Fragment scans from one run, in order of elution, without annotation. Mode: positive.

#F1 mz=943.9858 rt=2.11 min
943.9857  100%
881.2513  24%
781.6111  40%
748.2368  29%
696.6298  28%
660.7760  28%
660.3770  19%
600.8488  29%
551.7355  28%
539.7762  32%
444.8560  24%
417.8324  28%
417.7184  31%
404.4779  25%
393.9869  31%
301.2074  31%
259.1293  33%
107.9664  35%

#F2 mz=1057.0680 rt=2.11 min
1038.9344  17%
996.5453  17%
948.3953  13%
946.0369  15%
945.9450  15%
944.9976  18%
944.1461  15%
943.9933  100%
943.7119  16%
736.6362  16%
677.9547  16%
561.9941  16%
521.7920  22%
478.8393  21%
474.7626  14%
311.0241  18%
158.0198  33%
136.0721  25%

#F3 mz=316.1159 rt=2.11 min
296.9323  23%
286.0651  35%
262.0661  25%
261.0649  37%
260.0537  100%
238.1160  36%
215.0330  30%
176.0433  24%
163.1093  36%
154.0715  28%
149.0557  32%
143.0210  36%
140.0116  24%
135.0816  21%
126.0090  23%
108.0740  36%
107.0542  30%
105.0741  37%

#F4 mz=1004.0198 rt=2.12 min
946.0001  18%
944.9658  14%
944.0727  14%
943.9786  100%
920.0401  23%
902.0112  33%
875.8414  27%
864.5271  17%
782.7021  9%
733.2098  45%
713.9144  29%
702.9324  16%
635.8077  22%
606.7128  22%
570.8566  20%
299.1693  22%
212.8568  4%
132.9823  29%

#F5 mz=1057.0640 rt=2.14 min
1018.9882  21%
946.0240  18%
945.5466  18%
945.0035  51%
944.9930  22%
943.9911  100%
929.0026  18%
922.0027  18%
831.9205  20%
820.9686  21%
811.8635  27%
803.3054  26%
754.8989  19%
552.7689  22%
226.9442  25%
136.0790  42%
133.1154  25%
124.9053  18%

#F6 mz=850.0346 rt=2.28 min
809.0003  25%
808.9514  25%
808.0296  60%
807.9932  100%
806.1799  34%
735.7721  38%
675.9660  28%
662.0762  22%
642.7677  28%
543.9647  32%
534.1722  22%
532.3429  22%
498.3773  31%
442.2905  27%
388.8283  33%
294.9327  27%
266.9216  25%
251.0738  32%

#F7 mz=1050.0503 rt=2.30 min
1006.4283  29%
1005.9169  24%
979.9516  23%
935.1771  24%
922.0018  33%
875.7294  31%
740.7313  25%
735.1460  24%
706.7264  22%
610.7791  24%
568.7233  37%
551.6934  27%
545.9069  35%
521.9375  22%
337.0999  40%
132.8997  27%
129.0526  100%
114.0964  23%

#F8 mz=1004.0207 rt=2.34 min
945.0200  23%
944.0718  30%
943.9797  100%
910.6091  20%
883.9765  27%
872.9742  27%
856.8942  17%
843.6671  32%
767.1597  28%
745.6902  20%
743.9846  22%
699.7216  19%
679.7432  18%
621.9114  35%
457.2878  28%
444.7087  20%
376.8567  32%
355.8897  22%

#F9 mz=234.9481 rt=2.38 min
208.9298  36%
198.9254  100%
193.9099  41%
168.9719  38%
130.9950  32%
125.0454  51%
116.9263  33%

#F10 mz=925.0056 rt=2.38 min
923.0136  28%
922.0102  100%
855.3154  3%
790.9893  4%
789.9824  28%
769.9954  4%
687.0272  4%
678.9857  4%
677.9771  7%
565.9600  6%
543.9612  4%
482.5304  4%
453.9592  5%
451.9500  3%
373.9256  3%
350.9913  3%
321.9277  3%
132.9867  3%

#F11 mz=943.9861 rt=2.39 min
943.9886  100%
941.3459  18%
921.9841  19%
895.6669  31%
823.1138  19%
809.9471  18%
770.0510  17%
764.9449  27%
763.0303  15%
694.5764  15%
656.9894  16%
589.8094  23%
502.9238  22%
442.4826  19%
343.9569  28%
311.1536  19%
284.9314  14%
209.1083  22%

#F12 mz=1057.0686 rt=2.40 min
1038.9460  15%
961.9953  11%
945.0699  20%
944.9736  32%
944.0946  9%
943.9782  100%
929.8576  9%
902.8772  10%
895.6371  13%
840.1094  15%
795.7352  19%
733.6564  10%
681.5969  9%
600.5407  13%
586.3246  22%
505.5250  8%
137.0875  14%
136.0689  35%

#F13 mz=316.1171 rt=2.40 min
316.1183  42%
300.0854  36%
273.0566  48%
258.0567  42%
232.0519  38%
225.0918  43%
206.8349  42%
197.0761  100%
162.0964  42%
154.0141  38%
147.0743  52%
142.0228  35%
132.9592  46%
123.0724  41%
120.0898  42%
105.0678  35%
105.0380  38%
103.0551  49%

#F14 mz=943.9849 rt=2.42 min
943.9903  100%
795.7245  20%
786.6548  17%
776.6550  20%
753.6035  24%
692.9045  17%
689.5659  18%
657.9238  24%
644.8026  18%
618.0213  19%
594.6828  17%
528.8124  29%
528.0621  27%
497.7596  27%
479.5798  32%
424.4944  18%
158.9669  23%
120.9881  22%

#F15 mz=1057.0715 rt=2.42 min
1007.9628  15%
947.6594  19%
946.0026  19%
945.0265  16%
944.9791  30%
943.9971  100%
854.1583  16%
820.8033  18%
785.3546  15%
677.9854  15%
619.4670  15%
538.9346  20%
335.2568  15%
329.1730  15%
137.0713  24%
136.0734  59%
115.0828  19%
68.9286  19%

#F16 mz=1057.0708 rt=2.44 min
946.0490  17%
945.0029  30%
944.8372  13%
944.2499  13%
943.9894  100%
943.6567  24%
927.6143  15%
898.0044  15%
870.9178  23%
870.3422  23%
768.6881  20%
757.7183  18%
614.1729  12%
295.7194  16%
177.0456  25%
137.8578  13%
136.0706  75%
107.9644  25%

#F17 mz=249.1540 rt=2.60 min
233.9844  60%
216.9283  37%
210.9371  23%
197.9134  43%
191.0025  48%
172.1015  52%
138.9630  53%
137.0783  30%
136.0726  100%
119.0148  41%
115.9599  46%
114.0878  47%
107.0500  38%

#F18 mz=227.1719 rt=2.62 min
175.9877  20%
173.9631  21%
151.0720  21%
138.9607  18%
116.9738  15%
114.0905  100%
96.0807  24%
45.0436  16%

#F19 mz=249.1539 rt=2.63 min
237.0023  2%
179.9308  23%
177.1516  13%
171.0978  15%
137.0784  14%
136.9828  10%
136.0738  100%
131.0113  21%
130.9587  20%
119.9656  12%
116.9136  11%

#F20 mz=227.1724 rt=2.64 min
209.9382  12%
208.9559  14%
177.9021  14%
168.9204  18%
167.9233  18%
158.0823  20%
156.9706  27%
150.0341  16%
134.9428  23%
120.9487  15%
118.9714  18%
115.0979  20%
114.9548  18%
114.0905  100%
110.0883  6%
101.9394  7%
99.0720  14%
97.9913  18%

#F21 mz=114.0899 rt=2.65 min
114.0884  100%
94.0652  32%

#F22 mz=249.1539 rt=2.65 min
196.9348  11%
178.9018  13%
168.0808  9%
153.0701  8%
147.0794  10%
138.9726  14%
136.9130  6%
136.0719  100%
136.0295  7%
115.0616  6%
114.0858  13%
107.0934  5%
100.9551  9%
84.0682  11%
66.9713  14%

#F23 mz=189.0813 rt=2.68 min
169.0731  22%
166.0227  27%
163.0407  65%
156.9582  26%
151.9909  25%
147.0147  27%
144.0153  23%
135.0526  44%
129.0677  22%
121.0297  40%
114.9740  25%
114.0877  25%
108.0664  40%
107.0583  100%
93.0542  26%
72.0518  23%
55.9752  25%
49.0414  22%

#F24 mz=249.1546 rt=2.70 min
219.9408  8%
209.9497  8%
202.0709  7%
185.1043  8%
178.9203  8%
175.9720  8%
173.9316  5%
159.0623  8%
154.0838  7%
151.0745  8%
137.0782  15%
136.0715  100%
130.9952  8%
121.0932  8%
116.0350  10%
112.9258  7%
108.8783  4%
89.8906  8%

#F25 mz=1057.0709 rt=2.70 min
1006.4407  12%
949.4189  7%
944.9999  19%
943.9955  100%
896.5734  7%
887.6025  13%
849.3370  7%
786.0689  10%
737.0197  10%
691.6583  7%
501.7911  8%
490.8916  9%
485.1579  9%
138.0238  8%
136.0715  33%
135.8924  13%
80.0565  12%
50.9469  16%

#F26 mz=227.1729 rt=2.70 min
224.0332  8%
186.9585  8%
135.0468  13%
134.9428  13%
133.0649  11%
133.0233  8%
122.9422  11%
115.8742  7%
115.0956  18%
114.0902  100%
114.0049  11%
105.0455  14%
102.9043  13%
101.9515  9%
97.0683  11%
92.1044  12%
89.9113  9%
68.9121  10%

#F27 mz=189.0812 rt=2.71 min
180.1685  21%
168.1142  20%
166.0578  21%
163.0408  37%
154.0591  20%
135.0467  58%
134.0425  22%
122.0355  21%
121.0275  35%
119.0369  22%
117.0578  22%
114.0985  21%
108.0681  65%
107.0606  100%
107.0233  21%
92.0291  22%
62.0466  25%
51.9334  21%

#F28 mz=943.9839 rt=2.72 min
943.9932  100%
922.0158  22%
902.0176  29%
800.8542  46%
794.2101  25%
790.0143  17%
769.6712  37%
768.7990  50%
690.9890  28%
664.8040  47%
508.5242  12%
309.1106  37%
286.9142  55%
199.0606  49%
158.9671  62%

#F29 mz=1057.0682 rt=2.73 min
946.0037  26%
945.1315  38%
944.9972  21%
943.9939  100%
924.8889  31%
910.1719  25%
831.5367  28%
822.1618  21%
747.3826  21%
702.1783  27%
686.7841  26%
635.1758  20%
608.7151  21%
235.1309  30%
209.8288  50%
137.0675  51%
136.0727  69%
102.8922  44%

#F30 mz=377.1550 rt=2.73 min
375.2207  14%
295.1961  13%
287.0952  26%
269.0915  100%
244.0901  14%
242.8044  12%
242.0854  12%
216.0910  12%
211.1022  12%
199.0590  18%
198.0864  11%
198.0517  11%
181.0674  13%
178.0429  13%
166.0612  13%
163.0411  24%
135.0423  12%
133.0283  11%

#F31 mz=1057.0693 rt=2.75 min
950.5602  27%
944.9927  62%
943.9964  100%
895.9479  36%
835.0009  29%
826.6362  33%
805.6374  29%
800.0991  34%
792.8136  34%
779.7758  27%
697.8328  40%
688.2549  34%
643.8278  30%
605.1058  33%
531.8241  27%
247.0468  34%
158.9595  41%
136.0705  62%

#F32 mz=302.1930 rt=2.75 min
267.1850  44%
249.8233  33%
218.9354  25%
214.0913  39%
212.9163  20%
180.9495  36%
162.9721  35%
129.0750  32%
123.1171  67%
102.0936  100%
102.0781  48%
95.0814  27%

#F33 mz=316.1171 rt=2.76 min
288.0581  29%
286.8871  26%
269.0493  27%
255.8874  25%
248.0740  34%
238.1098  26%
237.0085  30%
232.0613  32%
215.0710  24%
194.9079  30%
189.0847  100%
182.1053  27%
174.9991  26%
133.0535  30%
132.0818  28%
126.0090  26%
117.0643  25%
106.0331  27%

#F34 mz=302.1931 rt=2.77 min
302.1890  31%
295.8081  3%
278.9592  26%
220.0085  18%
208.8868  22%
189.0845  30%
141.1135  21%
137.0922  10%
128.1066  25%
123.1166  24%
122.0632  27%
115.0529  11%
107.0603  32%
107.0438  24%
104.0969  25%
102.0905  100%
45.0596  22%

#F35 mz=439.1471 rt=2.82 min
439.1494  40%
405.1847  18%
404.1781  33%
403.1757  46%
317.0662  17%
303.8766  13%
270.0915  25%
269.0905  100%
221.1086  93%
197.0549  15%
172.0312  12%
169.0516  19%
166.0627  16%
164.0512  14%
163.0356  23%
159.8138  13%
113.9816  12%
81.0982  12%

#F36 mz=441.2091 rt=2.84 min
441.2125  10%
439.1496  11%
403.1759  23%
343.1198  5%
330.1181  6%
287.1021  7%
271.0968  5%
270.0894  15%
269.0895  24%
237.0789  4%
228.0911  5%
223.1082  24%
222.1142  20%
221.1107  100%
204.9444  5%
186.1022  5%
111.0235  5%
108.0636  5%

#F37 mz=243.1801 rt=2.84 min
213.0818  10%
198.0564  11%
171.0978  11%
141.1088  9%
132.9066  11%
128.1075  25%
125.9330  16%
124.1227  13%
123.1154  80%
110.1009  10%
109.1007  12%
105.0659  23%
103.0963  13%
102.0908  100%
98.0405  10%
95.0852  11%
94.0632  10%
94.0304  16%

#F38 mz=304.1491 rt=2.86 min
275.1494  22%
227.8898  21%
199.8897  38%
152.0719  41%
145.9878  26%
140.0021  26%
123.1166  22%
120.0594  25%
108.0491  32%
107.0489  100%
96.9243  15%

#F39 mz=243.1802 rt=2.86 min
186.9204  7%
184.1739  5%
179.9868  4%
173.1136  4%
155.1307  5%
147.0117  5%
138.9044  5%
128.1070  17%
124.1169  4%
123.1163  50%
108.0905  6%
108.0740  4%
103.0950  10%
102.0905  100%
102.0459  5%
101.0451  5%
101.0233  6%
93.0697  4%

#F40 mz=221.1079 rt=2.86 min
221.1076  100%
204.0563  9%
187.1213  24%
178.0481  10%
173.1057  11%
165.0526  10%
164.0520  25%
163.0435  10%
150.0344  31%
149.0285  9%
135.0260  10%
124.0371  9%
123.0265  27%
122.0082  9%
111.0868  9%
111.0262  10%
102.0944  10%
95.0910  10%

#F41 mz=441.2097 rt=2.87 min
439.1473  11%
432.4252  12%
403.1771  20%
326.7831  11%
269.0932  16%
255.1459  11%
223.1066  27%
222.1143  18%
221.1102  100%
221.0351  13%
220.9928  12%
200.0417  13%
184.0038  12%
164.0522  11%
154.0616  11%
150.0375  14%
111.0259  11%
102.0861  19%

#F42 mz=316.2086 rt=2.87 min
260.0551  48%
216.1178  53%
197.0799  48%
180.0910  53%
180.0643  47%
179.0587  42%
159.0643  100%
149.1431  35%
144.0653  47%
143.0233  35%
135.1107  51%
134.9589  36%
123.1110  44%
123.0747  49%
119.8523  51%
115.0406  37%
102.0901  49%
99.0462  43%

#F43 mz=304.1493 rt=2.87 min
239.9622  28%
199.9966  35%
168.9152  25%
164.1072  37%
152.0694  28%
135.0813  33%
113.9922  30%
108.0471  42%
107.0466  100%

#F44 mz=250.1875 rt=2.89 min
234.9470  42%
216.9489  28%
203.1042  38%
202.1106  93%
198.9268  32%
194.9370  32%
180.9189  31%
177.9498  36%
150.0658  33%
145.0506  100%
142.1216  56%
137.0597  41%
136.9767  31%
124.1125  39%
123.1163  90%
121.1217  29%
117.1119  64%
116.1063  69%

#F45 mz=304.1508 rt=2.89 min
263.9058  11%
216.9489  9%
189.1065  12%
155.1034  12%
152.0655  15%
136.0826  12%
135.0794  60%
135.0145  11%
130.9336  8%
125.0540  11%
122.9312  12%
109.0508  8%
109.0092  9%
107.0491  100%
107.0254  18%
105.0659  10%
95.0503  8%
49.0386  11%

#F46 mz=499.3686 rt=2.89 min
499.3685  70%
442.8054  32%
386.0348  19%
378.9231  36%
360.2664  41%
329.9788  34%
302.9404  44%
300.9034  34%
266.9702  51%
202.1105  75%
198.1936  43%
184.1685  32%
143.1209  42%
142.1392  44%
123.1189  35%
118.8889  19%
117.1073  39%
116.1059  100%

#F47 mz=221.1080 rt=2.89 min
204.0506  51%
192.1569  43%
188.1246  41%
187.1300  40%
164.0512  100%
156.0617  46%
150.0318  45%
149.0289  49%
140.0603  47%
133.9573  45%
128.9484  51%
123.0249  87%
121.0143  54%
111.1245  49%
111.0291  69%
106.0659  41%
101.9514  38%
70.9880  39%

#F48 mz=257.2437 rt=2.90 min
234.9445  33%
218.9235  36%
218.0674  33%
210.0478  35%
200.9266  38%
195.0844  51%
185.1206  45%
168.0497  52%
167.0835  43%
160.9026  40%
156.0791  54%
145.0541  51%
140.9103  40%
123.1098  39%
111.0805  44%
102.0896  100%
95.0483  39%
61.0208  46%

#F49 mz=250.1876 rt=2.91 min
232.1492  41%
212.9221  32%
210.9199  27%
208.9329  31%
202.1049  98%
197.8743  44%
195.0288  28%
192.1017  50%
190.1261  39%
158.9218  45%
145.0479  41%
132.0818  49%
123.1184  32%
116.9631  37%
116.1048  100%
116.0371  33%
103.0921  46%
102.0942  29%

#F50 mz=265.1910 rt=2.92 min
248.0865  21%
246.1341  31%
216.9431  34%
198.9959  35%
182.9227  28%
167.9543  5%
147.1179  33%
146.1131  40%
145.9277  18%
145.0514  54%
138.9138  28%
116.9114  38%
102.0908  100%
101.0171  35%

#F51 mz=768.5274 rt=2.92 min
768.5287  100%
669.4612  23%
661.3387  31%
586.3685  21%
530.7551  25%
518.1156  27%
436.7989  26%
413.2029  21%
356.0477  29%
324.2202  36%
302.1927  24%
290.9163  21%
284.1862  23%
178.0800  25%
167.1581  23%
145.0490  25%
136.0712  27%
121.0998  21%

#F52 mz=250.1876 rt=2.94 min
234.9458  11%
202.1053  11%
198.1810  23%
184.1011  11%
149.0581  11%
142.1226  16%
129.1089  11%
128.1095  11%
123.1141  41%
123.0372  12%
117.1117  16%
116.1077  100%
116.0424  13%
103.0943  21%
102.0900  32%
100.0432  13%
95.0872  23%
44.9982  11%

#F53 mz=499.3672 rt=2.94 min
433.9043  41%
420.8077  42%
396.8405  43%
351.2977  43%
342.8581  42%
325.1733  57%
316.8430  40%
302.1979  46%
300.2133  47%
298.1889  47%
252.0525  51%
164.8144  53%
142.1209  40%
128.1034  54%
123.1123  47%
116.1031  100%
114.8950  64%
102.0876  54%

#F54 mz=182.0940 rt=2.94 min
168.0833  46%
167.0725  100%
152.9519  37%
140.0464  35%
139.0546  26%
115.0508  32%
102.9265  26%

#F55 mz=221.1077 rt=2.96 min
221.1101  100%
205.0733  9%
189.1531  8%
188.1294  21%
173.0979  9%
166.0651  9%
165.0546  10%
164.0518  52%
150.0374  16%
149.0288  8%
136.0980  10%
124.0269  11%
123.0256  42%
122.0151  11%
117.0573  11%
111.0264  17%
106.0639  8%
99.9735  8%

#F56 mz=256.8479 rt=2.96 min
203.1066  10%
202.1067  38%
184.1745  12%
178.9443  15%
162.0759  11%
155.9101  12%
145.0482  17%
144.0801  11%
128.1071  11%
123.1366  13%
123.1154  32%
108.0802  10%
106.0741  10%
103.0942  22%
102.0901  100%
99.0435  12%
86.0119  13%
81.9392  11%

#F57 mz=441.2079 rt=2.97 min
423.2310  8%
386.1249  8%
383.1426  12%
369.1344  10%
315.0952  8%
296.1406  8%
259.0588  9%
223.1043  13%
223.0452  8%
222.1098  26%
221.1089  100%
219.0945  8%
215.0651  8%
204.0251  8%
188.1197  8%
160.1739  9%
158.9444  9%
113.0189  8%

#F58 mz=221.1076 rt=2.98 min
221.1093  100%
205.0792  10%
195.0815  9%
192.0764  10%
175.1175  10%
174.1075  9%
173.1060  10%
164.0542  37%
150.0360  17%
149.0299  18%
138.0588  11%
128.1044  10%
127.0298  10%
124.0304  11%
117.0556  10%
112.0282  10%
111.0262  11%
97.9420  9%

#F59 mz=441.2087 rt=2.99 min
354.1085  28%
330.1021  38%
329.1108  36%
299.0762  34%
292.8238  32%
238.0943  40%
233.1509  28%
232.1036  29%
231.0677  28%
223.1075  38%
222.1178  54%
221.1089  100%
219.0825  32%
188.0541  28%
179.0427  28%
174.0340  34%
150.0389  27%
133.9803  41%

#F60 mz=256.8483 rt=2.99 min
240.9035  23%
234.9292  21%
202.9319  38%
202.1097  30%
201.9238  37%
200.1571  31%
198.1151  23%
186.9421  25%
165.1134  37%
152.0325  29%
146.9827  41%
145.0474  61%
123.1190  55%
106.0577  32%
102.0899  100%
95.0774  30%
91.0530  36%
59.0223  30%

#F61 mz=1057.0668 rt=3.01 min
947.0040  21%
946.0059  19%
944.9962  57%
944.3292  20%
943.9863  100%
849.9403  22%
778.6254  18%
763.6523  23%
746.0222  18%
743.6700  17%
721.6945  16%
708.0867  30%
689.0381  24%
661.2567  19%
635.8024  26%
493.9922  20%
126.0737  26%
120.0877  24%

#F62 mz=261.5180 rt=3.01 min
228.1182  35%
216.9284  20%
189.9587  30%
187.1191  43%
180.9093  44%
145.0490  100%
126.0603  37%
123.1180  4%
121.0625  36%
117.1289  12%
116.1020  35%
110.0946  44%
102.0897  39%
99.0482  43%

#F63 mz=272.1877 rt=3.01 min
254.0376  52%
246.1310  43%
234.9476  59%
216.9431  39%
202.1077  29%
198.1152  35%
194.9065  42%
167.0628  33%
153.9479  52%
145.0610  44%
144.0392  36%
140.9599  39%
128.1062  100%
123.1188  31%
115.0380  44%
112.9850  43%
102.0922  40%
99.0423  32%

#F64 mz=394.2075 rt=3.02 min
394.2077  65%
367.2666  44%
284.1759  47%
231.1192  47%
216.1215  50%
202.1037  100%
160.0369  50%
150.0984  74%
150.0917  48%
148.1312  55%
131.1250  59%
128.1247  50%
123.1180  85%
122.0588  47%
119.0691  42%
103.1043  43%
102.0914  76%
95.0852  62%

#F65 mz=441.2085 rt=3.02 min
403.1778  31%
384.7298  40%
383.1269  31%
346.0312  35%
327.1682  29%
292.9329  30%
283.1269  35%
276.9450  30%
268.1064  36%
232.0946  38%
228.9908  39%
222.1068  54%
221.1108  100%
186.0886  33%
163.1203  56%
141.0048  42%
132.1206  40%
123.9994  32%

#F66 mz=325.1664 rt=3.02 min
302.1926  34%
276.9053  26%
276.1606  27%
263.1013  25%
262.0949  29%
260.0784  27%
250.0938  27%
249.1661  28%
247.0778  25%
246.0872  36%
234.0694  43%
231.1101  32%
227.0748  29%
225.9080  32%
188.1087  22%
165.9944  29%
156.0717  29%
109.0451  100%

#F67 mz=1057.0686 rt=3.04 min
947.0164  22%
945.9728  21%
945.0325  31%
944.6474  22%
943.9784  100%
943.0392  23%
917.6983  29%
874.5516  27%
841.8879  20%
807.4404  23%
689.6130  20%
611.7532  23%
592.7914  22%
576.2333  30%
476.7291  27%
413.2879  21%
136.0724  55%
135.0006  30%

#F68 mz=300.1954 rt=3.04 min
245.1473  32%
227.1365  27%
216.1203  27%
203.1115  15%
202.1048  100%
184.1393  18%
169.0947  26%
162.0754  28%
159.0612  47%
156.1067  18%
145.0465  53%
143.0943  34%
140.1411  22%
128.1067  26%
123.1146  56%
123.0725  15%
116.1079  62%
95.0755  15%

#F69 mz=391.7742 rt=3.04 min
312.0147  35%
311.1609  37%
237.9992  40%
226.1264  52%
202.1024  39%
202.0766  45%
193.1349  47%
190.1069  43%
189.0600  38%
161.0416  35%
160.0350  100%
159.0874  37%
156.9407  35%
145.0514  41%
124.1236  52%
123.1163  39%
120.0463  39%
52.0238  32%

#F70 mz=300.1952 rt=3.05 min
245.1469  44%
216.1244  31%
202.1032  60%
179.9575  30%
169.0937  41%
160.0630  27%
159.0612  40%
156.1065  30%
146.0467  24%
145.0488  39%
143.0975  100%
136.9758  24%
123.1170  70%
120.0441  32%
116.1035  45%
102.1244  26%
99.0404  74%
61.9777  24%

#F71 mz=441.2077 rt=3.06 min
392.8340  11%
343.1308  11%
302.8816  14%
273.1193  11%
272.9286  13%
267.1166  12%
240.9056  12%
222.1135  17%
221.1092  100%
201.1242  11%
178.0614  11%
164.1328  11%
164.0560  11%
150.0439  11%
147.0889  15%
136.0967  11%
111.0259  20%
85.9879  10%

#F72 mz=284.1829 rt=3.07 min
266.1286  18%
228.1225  19%
202.1067  100%
198.9341  17%
184.1631  19%
162.0788  19%
146.0263  20%
145.0502  59%
144.0630  17%
143.0948  20%
128.1022  17%
127.0388  19%
126.0536  18%
123.1175  42%
102.0915  30%
101.0210  20%
99.0443  39%
51.9908  21%

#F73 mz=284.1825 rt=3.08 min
228.1231  31%
227.1434  13%
222.0002  14%
202.1053  92%
188.2209  14%
184.0957  22%
145.0488  100%
144.0641  17%
143.0943  36%
137.0575  18%
125.0746  14%
124.1192  14%
123.1142  26%
121.0977  13%
102.0895  16%
101.0197  17%
99.0444  27%
98.0603  13%

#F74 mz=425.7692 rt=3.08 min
402.1078  19%
385.2339  17%
367.2593  22%
350.2323  16%
297.6875  15%
285.1860  26%
284.1865  20%
243.1395  15%
202.1045  100%
199.9490  15%
197.1416  19%
184.1336  35%
156.1045  18%
143.0949  23%
123.1138  26%
116.1058  14%
101.0211  15%
99.0483  15%

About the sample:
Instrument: maXis
This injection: run type: standard; dose: 10 µM; extract: methanol
Dataset: NIH Pharmacologically Active Library
